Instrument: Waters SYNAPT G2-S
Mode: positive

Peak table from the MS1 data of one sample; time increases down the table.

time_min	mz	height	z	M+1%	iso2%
8.32	243.211	1.8e3	-	-	-
8.32	128.063	1.6e3	-	-	-
8.32	227.143	1.5e3	-	-	-
8.32	375.251	1.4e3	-	-	-
8.32	381.204	1.3e3	-	-	-
8.32	455.298	1.1e3	-	-	-
8.32	241.159	9.9e2	-	-	-
8.32	199.148	9.4e2	-	-	-
8.40	100.957	6.1e3	-	-	-
8.40	141.984	4.6e3	-	-	-
8.40	335.198	4.5e3	-	-	-
8.40	139.112	4.4e3	-	-	-
8.40	373.198	3.8e3	-	-	-
8.40	285.184	3.5e3	-	-	-
8.40	215.890	2.5e3	-	-	-
8.40	137.097	2.3e3	-	-	-
8.40	461.251	2.2e3	-	-	-
8.40	213.185	1.8e3	-	-	-
8.40	321.326	1.4e3	-	-	-
8.46	417.224	5.2e3	-	-	-
8.46	253.216	3.9e3	-	-	-
8.46	179.107	3.3e3	-	-	-
8.46	205.195	3.1e3	-	-	-
8.46	203.143	2.9e3	-	-	-
8.46	318.241	2.5e3	-	-	-
8.46	215.143	2.4e3	-	-	-
8.46	117.960	2.0e3	-	-	-
8.54	383.309	5.5e3	1	33	-
8.54	109.102	5.1e3	-	-	-
8.54	225.185	4.6e3	-	-	-
8.54	115.965	4.5e3	-	-	-
8.54	124.965	4.4e3	-	-	-
8.54	351.193	4.3e3	-	-	-
8.54	275.200	4.1e3	-	-	-
8.54	127.112	3.3e3	-	-	-
8.54	123.081	3.0e3	-	-	-
8.54	400.378	2.7e3	-	-	-
8.54	457.197	2.4e3	-	-	-
8.54	337.273	1.8e3	-	-	-
8.54	377.266	1.7e3	-	-	-
8.54	379.282	1.7e3	-	-	-
8.54	143.960	1.1e3	-	-	-
8.60	165.992	1.7e3	-	-	-
8.60	126.960	1.5e3	-	-	-
8.68	311.199	5.3e3	-	-	-
8.68	165.070	4.7e3	-	-	-
8.68	445.255	3.7e3	-	-	-
8.68	211.206	2.9e3	-	-	-
8.68	417.261	2.6e3	-	-	-
8.74	219.211	5.6e3	-	-	-
8.74	395.277	4.8e3	-	-	-
8.74	237.221	4.8e3	-	-	-
8.74	393.261	4.6e3	-	-	-
8.74	510.385	3.2e3	-	-	-
8.74	179.180	2.9e3	-	-	-
8.74	329.172	2.7e3	-	-	-
8.80	353.209	5.0e3	-	-	-
8.80	415.209	2.0e3	-	-	-
8.89	525.373	4.1e3	-	-	-
8.89	299.199	3.2e3	-	-	-
8.89	590.396	2.8e3	-	-	-
8.89	489.282	2.5e3	-	-	-
8.89	221.190	2.3e3	-	-	-
8.95	323.198	5.6e3	-	-	-
8.95	347.256	5.5e3	-	-	-
8.95	439.266	4.6e3	-	-	-
8.95	727.460	4.4e3	-	-	-
8.95	333.240	3.8e3	-	-	-
8.95	365.266	3.6e3	-	-	-
8.95	251.237	2.7e3	-	-	-
8.95	243.884	2.5e3	-	-	-
8.95	125.096	1.9e3	-	-	-
8.95	173.133	1.6e3	-	-	-
9.03	307.261	6.0e3	-	-	-
9.03	225.221	5.9e3	-	-	-
9.03	133.086	4.0e3	-	-	-
9.03	387.250	3.8e3	-	-	-
9.03	401.229	3.6e3	-	-	-
9.03	233.227	2.9e3	-	-	-
9.03	363.287	2.8e3	-	-	-
9.03	504.300	2.7e3	-	-	-
9.03	137.133	2.6e3	-	-	-
9.03	431.276	2.6e3	-	-	-
9.03	355.177	2.4e3	-	-	-
9.03	253.253	2.4e3	-	-	-
9.03	390.298	2.3e3	-	-	-
9.03	151.148	2.0e3	-	-	-
9.03	231.211	2.0e3	-	-	-
9.03	239.201	1.9e3	-	-	-
9.09	303.230	6.0e3	1	22	-
9.09	379.224	3.0e3	-	-	-
9.09	309.241	2.7e3	-	-	-
9.09	379.282	2.6e3	-	-	-
9.09	111.117	2.2e3	-	-	-
9.09	473.286	2.1e3	-	-	-
9.17	325.214	2.6e3	-	-	-
9.17	243.174	2.5e3	-	-	-
9.17	223.206	2.5e3	-	-	-
9.17	337.215	2.1e3	-	-	-
9.17	415.246	2.0e3	-	-	-
